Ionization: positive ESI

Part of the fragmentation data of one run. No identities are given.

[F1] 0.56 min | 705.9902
285.989 | 4.8
292.203 | 5.1
329.931 | 6.9
339.838 | 4.1
379.231 | 5.3
392.946 | 6.7
452.868 | 5.1
471.866 | 5.1
474.916 | 9.4
487.974 | 12.4
516.862 | 4.8
525.515 | 5.1
572.668 | 7.6
582.911 | 4.4
587.907 | 5.5
589.785 | 4.4
644.010 | 100.0
645.015 | 11.5

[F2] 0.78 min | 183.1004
90.947 | 5.8
108.957 | 4.5
113.964 | 8.3
123.074 | 5.6
131.976 | 10.7
134.038 | 5.1
136.946 | 7.2
141.959 | 5.6
142.958 | 9.6
155.068 | 4.0
159.967 | 12.5
166.046 | 4.5
177.979 | 5.8
178.983 | 5.6
183.099 | 100.0

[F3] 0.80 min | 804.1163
181.086 | 8.0
183.061 | 6.5
183.100 | 100.0
184.100 | 14.2
318.930 | 10.5
351.184 | 8.5
384.293 | 10.8
438.216 | 8.0
517.926 | 6.5
559.529 | 7.4
569.468 | 6.8
591.765 | 6.5
644.013 | 31.5
659.927 | 8.2
678.065 | 9.9
693.963 | 6.8
695.990 | 7.7
760.858 | 7.4

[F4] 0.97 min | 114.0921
97.083 | 5.7
102.027 | 7.2
114.090 | 100.0

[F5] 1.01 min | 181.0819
84.960 | 14.3
110.103 | 9.1
131.974 | 5.8
134.944 | 7.6
136.070 | 5.5
141.958 | 5.8
163.027 | 7.3
165.089 | 6.7
167.029 | 7.6
167.165 | 5.5
181.085 | 100.0

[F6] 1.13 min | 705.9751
219.039 | 8.4
270.962 | 6.2
340.981 | 8.6
408.854 | 12.7
442.830 | 5.9
472.019 | 6.2
518.016 | 6.5
519.235 | 6.8
520.001 | 7.8
535.103 | 6.2
570.879 | 7.0
581.995 | 6.5
602.027 | 11.4
611.394 | 6.2
619.793 | 6.8
644.009 | 100.0
645.010 | 19.7
705.979 | 23.5

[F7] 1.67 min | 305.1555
107.068 | 42.9
109.077 | 63.3
115.052 | 57.1
121.062 | 40.8
137.058 | 69.4
139.058 | 65.3
169.860 | 49.0
179.146 | 49.0
204.007 | 67.3
207.000 | 83.7
209.202 | 53.1
229.111 | 38.8
243.109 | 57.1
244.080 | 57.1
260.969 | 40.8
282.920 | 69.4
303.088 | 100.0

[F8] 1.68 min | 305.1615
87.047 | 32.6
117.003 | 26.1
128.988 | 26.1
137.061 | 100.0
147.001 | 32.6
178.946 | 26.1
181.051 | 28.3
201.990 | 19.6
229.091 | 19.6
244.935 | 28.3
247.046 | 20.6
277.016 | 30.4
281.916 | 21.7

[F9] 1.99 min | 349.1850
153.055 | 14.2
158.992 | 6.7
184.070 | 5.5
185.047 | 5.8
185.083 | 57.3
186.072 | 10.6
203.053 | 6.1
236.115 | 7.0
287.970 | 5.8
297.986 | 7.6
300.989 | 6.4
304.086 | 8.5
311.201 | 7.9
331.094 | 7.9
339.015 | 10.3
347.148 | 7.0
347.677 | 7.3
349.186 | 100.0

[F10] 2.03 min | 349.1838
128.109 | 1.6
136.010 | 1.7
153.052 | 4.3
154.062 | 1.7
154.991 | 1.7
176.058 | 1.6
185.080 | 14.8
186.072 | 1.6
187.005 | 1.5
222.031 | 2.4
240.951 | 2.1
250.981 | 1.7
251.076 | 1.6
255.021 | 1.6
281.052 | 2.0
284.991 | 1.6
287.076 | 1.5
349.185 | 100.0

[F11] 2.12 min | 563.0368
204.109 | 7.5
205.051 | 10.1
262.139 | 7.8
271.032 | 14.0
290.945 | 10.1
292.968 | 7.8
293.014 | 100.0
295.010 | 14.8
295.152 | 13.1
315.999 | 7.3
323.185 | 7.8
363.009 | 9.2
382.071 | 7.5
432.974 | 13.4
461.118 | 7.0
464.999 | 8.7
474.024 | 8.7
513.088 | 7.3

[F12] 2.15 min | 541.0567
156.010 | 31.2
158.004 | 3.2
267.164 | 3.6
271.031 | 100.0
272.036 | 12.6
273.029 | 14.6
298.233 | 3.3
373.010 | 3.1
421.807 | 4.9
469.553 | 3.5
539.161 | 3.1

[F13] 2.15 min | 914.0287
265.102 | 8.2
271.032 | 11.4
293.017 | 100.0
294.018 | 22.5
409.191 | 14.4
415.157 | 10.8
425.154 | 8.5
485.421 | 10.5
511.050 | 12.4
514.486 | 8.8
536.602 | 9.8
557.302 | 12.1
637.059 | 9.5
644.001 | 19.9
659.414 | 9.8
712.960 | 8.5
757.966 | 8.5
801.971 | 8.8

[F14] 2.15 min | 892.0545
154.939 | 3.9
156.012 | 18.2
203.981 | 4.7
271.033 | 56.6
272.038 | 7.8
273.024 | 5.8
307.045 | 4.0
475.987 | 4.8
478.012 | 5.7
540.009 | 8.4
559.009 | 3.9
622.025 | 100.0
623.033 | 17.3
624.031 | 4.0
628.555 | 4.4
725.986 | 4.1
727.730 | 4.0
844.090 | 4.4

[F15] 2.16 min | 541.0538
116.028 | 3.8
156.012 | 21.6
157.021 | 4.7
271.032 | 100.0
272.038 | 8.0
273.029 | 11.8

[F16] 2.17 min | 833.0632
211.100 | 4.3
271.025 | 8.5
293.014 | 100.0
294.017 | 12.8
295.006 | 4.8
311.024 | 10.6
311.065 | 4.3
331.979 | 4.6
409.186 | 4.5
441.497 | 4.6
563.033 | 11.2
565.037 | 5.6
601.908 | 5.4
646.510 | 5.6
651.931 | 4.8
656.527 | 8.0
708.602 | 5.8
829.017 | 6.4

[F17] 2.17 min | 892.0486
156.015 | 13.3
210.918 | 4.5
215.070 | 4.0
229.959 | 4.5
271.032 | 65.3
273.028 | 10.4
329.943 | 4.5
374.979 | 3.7
413.974 | 9.4
476.004 | 4.0
477.993 | 4.7
487.930 | 4.1
540.007 | 9.3
558.028 | 4.6
615.079 | 4.6
622.032 | 100.0
623.025 | 16.7
623.494 | 4.0

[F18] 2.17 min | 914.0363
130.076 | 9.2
293.012 | 100.0
294.018 | 20.0
295.025 | 16.0
339.995 | 8.9
345.021 | 11.4
370.952 | 9.8
444.984 | 11.1
528.492 | 10.8
563.031 | 9.2
573.944 | 9.2
615.354 | 8.9
644.007 | 47.1
645.004 | 10.8
683.307 | 16.9
748.468 | 11.4
774.112 | 10.5
801.138 | 9.2

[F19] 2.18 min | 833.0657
271.030 | 4.1
292.942 | 3.0
293.015 | 100.0
294.014 | 13.7
295.008 | 8.4
311.025 | 10.2
563.042 | 21.2
564.044 | 5.5
565.040 | 7.1
703.988 | 3.3
735.186 | 3.6

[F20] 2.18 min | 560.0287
248.978 | 4.3
265.925 | 5.0
271.027 | 11.8
271.050 | 5.3
271.997 | 6.6
275.082 | 6.1
283.053 | 4.2
290.023 | 4.2
293.016 | 100.0
294.018 | 13.4
312.047 | 6.7
326.983 | 4.3
345.001 | 4.3
362.998 | 5.1
377.998 | 6.4
393.028 | 4.5
409.179 | 5.1
430.052 | 5.3

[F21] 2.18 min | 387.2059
85.063 | 9.7
95.087 | 18.4
123.082 | 12.5
132.068 | 9.7
133.064 | 13.2
136.119 | 9.0
149.098 | 13.2
151.073 | 11.5
151.103 | 9.7
161.142 | 11.5
179.144 | 9.0
194.891 | 10.4
207.096 | 9.0
207.135 | 100.0
208.144 | 10.8
223.132 | 10.4
225.148 | 11.8
385.221 | 22.2

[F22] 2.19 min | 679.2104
117.070 | 6.1
203.112 | 10.9
241.156 | 7.0
271.177 | 6.7
293.023 | 8.9
330.040 | 6.4
345.001 | 7.3
363.014 | 10.6
409.181 | 100.0
410.189 | 19.6
411.223 | 6.7
456.066 | 6.4
461.960 | 6.7
504.100 | 7.3
512.992 | 7.5
541.187 | 7.8
579.992 | 6.7
598.019 | 7.8

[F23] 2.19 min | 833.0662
156.011 | 4.5
271.031 | 5.0
273.080 | 3.6
285.101 | 4.2
293.014 | 100.0
294.015 | 14.6
311.028 | 7.2
314.984 | 3.6
504.018 | 3.6
530.427 | 4.3
543.246 | 3.8
563.038 | 10.0
564.037 | 3.9
564.093 | 4.0
565.042 | 4.5
577.384 | 3.9
578.436 | 4.6
622.024 | 4.3

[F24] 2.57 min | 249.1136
91.056 | 7.9
121.062 | 5.0
125.097 | 4.0
133.065 | 6.6
143.050 | 3.8
159.077 | 5.8
173.059 | 4.6
189.090 | 4.6
191.067 | 4.8
196.060 | 5.5
199.060 | 5.3
203.137 | 4.6
203.940 | 4.5
205.083 | 3.5
220.984 | 4.6
221.047 | 4.0
225.099 | 5.0
249.114 | 100.0

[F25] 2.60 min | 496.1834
147.074 | 15.3
151.039 | 48.7
189.009 | 14.7
195.084 | 22.0
211.056 | 14.7
227.093 | 16.0
241.083 | 16.7
266.990 | 16.7
271.181 | 20.0
279.139 | 100.0
297.153 | 32.7
309.136 | 18.0
313.097 | 20.7
315.163 | 48.7
316.128 | 24.7
383.067 | 21.3
414.682 | 20.0
478.667 | 17.3

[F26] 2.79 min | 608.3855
117.082 | 21.7
131.065 | 24.5
258.037 | 30.2
277.980 | 22.6
280.111 | 22.6
293.099 | 25.5
325.974 | 30.2
337.116 | 30.2
365.194 | 33.0
380.963 | 23.6
381.994 | 29.2
471.027 | 33.0
547.553 | 23.6
591.200 | 24.5
591.374 | 75.5
592.361 | 51.9
605.220 | 25.5
608.377 | 100.0

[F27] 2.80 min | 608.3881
89.040 | 23.6
133.086 | 35.4
138.035 | 22.8
177.086 | 20.5
261.962 | 22.0
408.984 | 18.1
428.692 | 20.5
468.163 | 18.1
500.891 | 19.7
511.112 | 22.8
512.102 | 19.7
522.106 | 18.9
547.139 | 18.1
591.353 | 44.1
592.368 | 44.9
593.365 | 18.1
606.293 | 21.3
608.391 | 100.0

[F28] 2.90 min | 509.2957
183.063 | 61.5
192.995 | 69.2
193.158 | 84.6
210.993 | 100.0
254.038 | 84.6
298.036 | 89.7
328.117 | 66.7
349.228 | 82.0
351.100 | 61.5
373.989 | 97.5
375.042 | 76.9
382.099 | 64.1
401.041 | 87.2
403.866 | 66.7
412.972 | 66.7
462.686 | 74.4
499.748 | 97.5
507.190 | 92.3

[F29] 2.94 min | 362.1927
120.049 | 7.6
151.072 | 4.8
161.054 | 6.6
163.116 | 7.1
175.018 | 5.3
191.072 | 5.3
203.970 | 5.1
221.100 | 6.1
249.076 | 5.3
281.136 | 6.6
291.106 | 5.3
308.133 | 7.6
321.171 | 6.1
326.982 | 8.1
328.006 | 7.8
329.142 | 5.1
331.258 | 6.1
362.193 | 100.0

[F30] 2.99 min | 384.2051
89.060 | 4.4
168.110 | 4.4
183.140 | 7.0
186.080 | 4.9
191.072 | 4.0
201.954 | 5.6
208.964 | 3.7
226.131 | 3.7
229.292 | 5.6
233.064 | 4.3
267.014 | 5.0
273.006 | 4.1
298.993 | 4.1
303.787 | 4.0
329.191 | 5.0
343.091 | 4.1
370.072 | 3.5
384.205 | 100.0

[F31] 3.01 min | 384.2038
84.958 | 5.3
89.063 | 9.2
135.118 | 4.7
155.094 | 6.7
158.976 | 5.3
205.129 | 4.9
217.070 | 5.3
226.048 | 5.3
236.972 | 5.7
239.043 | 6.1
246.986 | 5.9
263.001 | 6.3
266.012 | 7.1
349.040 | 4.9
351.202 | 5.7
365.108 | 6.9
381.695 | 16.1
384.203 | 100.0

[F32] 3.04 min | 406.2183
89.059 | 9.1
108.946 | 4.9
155.099 | 7.5
166.093 | 5.5
188.105 | 6.7
190.051 | 4.4
194.043 | 5.1
251.081 | 8.4
308.047 | 4.7
310.927 | 4.6
316.241 | 5.3
321.033 | 4.9
324.098 | 6.2
364.017 | 5.6
375.008 | 6.9
393.188 | 5.5
403.486 | 5.5
406.219 | 100.0

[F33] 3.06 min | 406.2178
89.060 | 2.8
122.063 | 2.5
144.069 | 3.5
166.091 | 2.7
177.118 | 3.4
188.103 | 2.9
209.080 | 2.6
213.053 | 2.6
221.131 | 2.9
232.128 | 3.3
258.888 | 4.0
294.036 | 2.8
308.747 | 3.3
341.008 | 3.0
388.112 | 3.9
395.719 | 3.6
395.760 | 2.9
406.218 | 100.0

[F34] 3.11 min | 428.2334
143.001 | 5.5
144.077 | 7.3
152.109 | 4.3
165.911 | 4.3
182.042 | 8.5
188.094 | 6.9
210.128 | 5.1
232.072 | 9.3
240.878 | 4.7
273.042 | 5.9
284.139 | 5.1
289.121 | 4.7
297.155 | 4.5
310.077 | 7.7
325.118 | 4.3
325.934 | 9.3
403.711 | 4.5
428.231 | 100.0

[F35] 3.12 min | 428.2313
128.084 | 7.6
131.092 | 7.3
158.008 | 6.1
210.917 | 7.1
229.081 | 6.1
231.135 | 5.4
232.070 | 6.1
232.131 | 6.8
233.157 | 6.4
239.165 | 5.7
251.084 | 7.1
281.143 | 5.4
337.953 | 5.9
354.057 | 6.4
395.219 | 5.7
425.720 | 9.7
426.207 | 6.6
428.232 | 100.0

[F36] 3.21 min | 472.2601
111.031 | 5.1
135.071 | 5.9
188.106 | 5.7
210.120 | 6.2
254.998 | 6.4
277.096 | 7.6
278.984 | 7.4
300.780 | 6.4
313.214 | 5.9
331.222 | 6.6
412.010 | 8.7
449.145 | 8.1
461.258 | 6.2
461.778 | 8.7
469.241 | 10.4
469.267 | 11.7
469.746 | 11.7
472.258 | 100.0

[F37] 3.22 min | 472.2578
111.043 | 7.2
126.093 | 6.6
134.090 | 7.2
137.100 | 6.3
144.078 | 6.9
177.107 | 10.7
195.044 | 6.6
197.060 | 7.2
227.919 | 6.6
265.074 | 6.6
298.121 | 11.6
342.206 | 7.9
358.844 | 6.6
373.044 | 6.3
445.081 | 7.2
461.251 | 6.9
469.768 | 7.6
472.260 | 100.0

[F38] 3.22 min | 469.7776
189.107 | 57.6
232.131 | 49.1
235.241 | 44.1
254.881 | 42.4
257.953 | 54.2
262.136 | 59.3
264.005 | 57.6
277.911 | 47.4
291.111 | 54.2
305.063 | 50.8
339.243 | 49.1
357.006 | 54.2
387.724 | 47.4
392.037 | 55.9
404.678 | 47.4
451.271 | 64.4
467.185 | 69.5
467.266 | 100.0

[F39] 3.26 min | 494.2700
89.059 | 10.5
181.088 | 3.5
191.074 | 4.2
210.120 | 4.6
295.120 | 3.8
339.091 | 3.9
369.995 | 4.6
372.011 | 4.2
385.034 | 7.0
398.041 | 4.1
451.095 | 4.8
460.439 | 5.5
472.930 | 3.8
491.258 | 7.2
491.755 | 4.8
491.791 | 4.5
492.265 | 5.5
494.270 | 100.0

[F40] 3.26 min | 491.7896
87.043 | 79.4
131.064 | 97.1
145.102 | 70.6
166.090 | 85.3
177.111 | 58.8
195.130 | 64.7
204.981 | 100.0
210.036 | 88.2
239.014 | 82.4
249.102 | 58.8
258.970 | 61.8
330.957 | 61.8
357.094 | 58.8
363.111 | 61.8
402.135 | 64.7
447.012 | 61.8
448.152 | 97.1
451.892 | 100.0

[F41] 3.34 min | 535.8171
115.059 | 69.0
133.087 | 73.8
166.096 | 92.9
189.109 | 61.9
201.045 | 57.1
210.957 | 76.2
250.933 | 90.5
266.897 | 54.8
290.967 | 100.0
299.071 | 88.1
383.049 | 71.4
391.031 | 54.8
407.061 | 57.1
440.515 | 76.2
461.216 | 54.8
481.775 | 92.9
502.725 | 64.3
528.798 | 59.5

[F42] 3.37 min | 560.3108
89.058 | 12.7
151.082 | 7.3
167.073 | 7.3
177.010 | 8.9
182.984 | 6.2
211.118 | 7.0
262.134 | 8.7
276.150 | 7.3
276.178 | 8.4
311.183 | 8.4
315.076 | 7.6
386.235 | 9.5
400.953 | 6.2
409.069 | 10.3
489.000 | 7.6
493.143 | 7.6
505.284 | 7.0
560.308 | 100.0

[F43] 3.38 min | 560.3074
135.119 | 5.8
151.040 | 6.5
210.113 | 7.1
227.078 | 7.1
262.044 | 8.1
265.104 | 6.8
269.177 | 8.3
305.138 | 8.1
337.212 | 5.8
349.083 | 7.1
482.055 | 7.8
517.324 | 7.1
523.270 | 7.8
534.447 | 5.8
549.318 | 11.1
557.308 | 22.2
557.800 | 6.5
560.309 | 100.0

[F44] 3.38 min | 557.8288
89.052 | 50.6
137.009 | 39.5
166.091 | 42.0
177.112 | 34.6
183.064 | 33.3
210.112 | 35.8
217.088 | 35.8
233.138 | 43.2
243.064 | 43.2
276.149 | 49.4
297.147 | 34.6
335.065 | 39.5
378.220 | 50.6
476.538 | 45.7
528.076 | 38.3
541.305 | 34.6
549.309 | 43.2
557.835 | 100.0

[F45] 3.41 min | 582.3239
89.059 | 9.9
184.074 | 6.6
203.014 | 6.1
207.039 | 6.4
227.114 | 6.1
232.127 | 6.1
240.032 | 5.7
244.886 | 5.7
267.157 | 5.7
313.030 | 6.6
343.987 | 7.4
371.140 | 7.0
386.029 | 8.1
435.057 | 6.4
445.088 | 6.4
466.974 | 6.2
579.854 | 8.9
582.324 | 100.0

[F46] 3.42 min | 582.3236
134.094 | 8.1
147.020 | 14.2
196.941 | 9.5
199.149 | 9.5
235.081 | 11.2
237.093 | 8.5
243.853 | 8.8
275.152 | 11.5
307.964 | 8.1
310.900 | 8.8
321.037 | 8.1
355.125 | 9.5
375.240 | 8.5
405.166 | 9.5
501.214 | 9.5
505.021 | 9.2
571.332 | 8.8
582.328 | 100.0

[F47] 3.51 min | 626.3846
177.113 | 5.5
243.943 | 5.5
245.927 | 3.7
246.924 | 3.3
287.940 | 3.2
393.972 | 3.3
456.999 | 3.7
476.992 | 5.4
478.998 | 3.4
541.010 | 12.5
622.028 | 6.6
623.032 | 100.0
624.036 | 28.9

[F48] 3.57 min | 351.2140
95.086 | 8.8
151.087 | 6.9
174.936 | 5.1
176.061 | 7.3
183.081 | 9.7
207.058 | 5.7
246.029 | 9.1
257.097 | 5.4
304.116 | 7.6
314.210 | 5.1
328.963 | 6.0
338.013 | 6.3
348.006 | 7.3
349.134 | 7.9
349.198 | 17.5
351.216 | 100.0

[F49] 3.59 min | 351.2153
123.041 | 5.5
139.077 | 5.3
155.118 | 7.6
181.103 | 7.6
197.025 | 6.2
235.999 | 6.7
241.161 | 6.4
257.075 | 9.1
271.040 | 8.4
271.130 | 9.1
296.962 | 5.3
301.104 | 6.2
319.992 | 5.3
333.203 | 16.0
349.130 | 6.2
349.157 | 6.4
349.197 | 16.0
351.214 | 100.0

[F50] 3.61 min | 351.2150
97.064 | 8.6
153.005 | 5.2
178.987 | 4.9
183.984 | 4.9
198.016 | 6.2
201.052 | 5.2
204.093 | 4.1
226.118 | 4.1
247.027 | 3.9
257.080 | 6.2
285.005 | 5.0
289.138 | 3.9
289.994 | 4.3
327.999 | 4.5
329.715 | 4.7
349.161 | 13.8
349.200 | 25.0
351.217 | 100.0

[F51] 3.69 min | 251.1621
90.948 | 5.3
135.070 | 11.2
135.117 | 8.6
143.004 | 7.2
164.055 | 8.9
187.025 | 7.2
200.101 | 6.2
200.999 | 9.2
202.078 | 10.5
217.032 | 11.2
241.096 | 6.2
251.164 | 100.0

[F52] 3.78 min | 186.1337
79.021 | 7.8
89.043 | 11.2
93.036 | 21.3
120.023 | 15.9
127.093 | 21.6
128.093 | 8.4
134.007 | 10.8
145.111 | 14.5
162.008 | 7.8
163.027 | 20.3
163.115 | 100.0
170.053 | 10.8
171.080 | 9.5
176.088 | 7.8
181.124 | 18.6
181.948 | 15.2
182.125 | 16.9
186.130 | 20.3

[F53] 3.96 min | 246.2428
100.991 | 4.5
102.052 | 4.5
116.997 | 5.9
125.098 | 7.5
140.986 | 5.6
152.978 | 4.8
185.968 | 5.6
193.166 | 6.7
219.963 | 6.1
223.013 | 4.5
228.225 | 5.3
246.244 | 100.0

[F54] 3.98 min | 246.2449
98.991 | 9.4
102.969 | 5.4
113.060 | 6.3
133.087 | 8.0
156.058 | 8.3
165.003 | 5.7
191.022 | 6.3
191.141 | 6.0
202.217 | 4.8
212.916 | 4.8
213.011 | 6.0
219.030 | 6.0
228.235 | 11.4
235.767 | 5.4
240.995 | 5.1
246.244 | 100.0

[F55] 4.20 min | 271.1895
85.061 | 5.6
161.066 | 6.5
185.138 | 6.2
200.032 | 8.0
205.006 | 5.6
206.944 | 4.9
230.966 | 9.6
232.061 | 12.7
236.117 | 8.0
247.054 | 10.2
253.123 | 10.2
254.185 | 11.4
254.252 | 6.8
262.059 | 5.6
269.064 | 6.5
271.190 | 100.0

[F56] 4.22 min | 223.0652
96.092 | 53.5
138.026 | 67.4
146.072 | 41.9
158.998 | 37.2
165.006 | 60.5
169.219 | 81.4
187.015 | 39.5
191.004 | 60.5
198.957 | 100.0
207.028 | 58.1
209.014 | 46.5
210.137 | 46.5

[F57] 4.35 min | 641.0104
167.020 | 66.7
203.015 | 61.5
229.155 | 56.4
286.954 | 53.9
304.994 | 94.9
357.046 | 100.0
361.009 | 53.9
372.215 | 84.6
450.242 | 61.5
507.972 | 69.2
518.004 | 66.7
533.156 | 92.3
554.099 | 56.4
560.244 | 59.0
562.958 | 66.7
577.852 | 59.0
609.990 | 66.7
620.385 | 64.1

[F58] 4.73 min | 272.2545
112.118 | 34.7
147.073 | 46.9
152.946 | 46.9
181.046 | 63.3
183.006 | 53.1
197.975 | 36.7
199.000 | 40.8
203.058 | 57.1
215.152 | 38.8
226.959 | 53.1
230.025 | 53.1
231.092 | 38.8
235.998 | 77.5
254.222 | 57.1
254.251 | 100.0
256.260 | 40.8
261.099 | 36.7
267.095 | 38.8

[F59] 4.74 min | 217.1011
80.949 | 6.8
88.952 | 4.3
119.000 | 4.3
128.065 | 5.5
128.985 | 6.5
133.971 | 6.0
156.981 | 4.5
174.999 | 9.3
178.040 | 6.3
183.017 | 4.5
191.009 | 8.3
197.190 | 9.8
206.001 | 6.0
210.990 | 4.8
217.104 | 100.0

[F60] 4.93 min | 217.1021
99.039 | 7.7
137.052 | 8.6
138.963 | 4.9
142.040 | 10.4
151.940 | 9.5
155.103 | 9.8
163.950 | 7.1
171.004 | 8.3
174.992 | 5.2
179.104 | 6.4
183.025 | 6.1
189.969 | 6.1
193.004 | 11.4
194.986 | 5.8
195.922 | 7.7
210.080 | 8.9
217.104 | 100.0
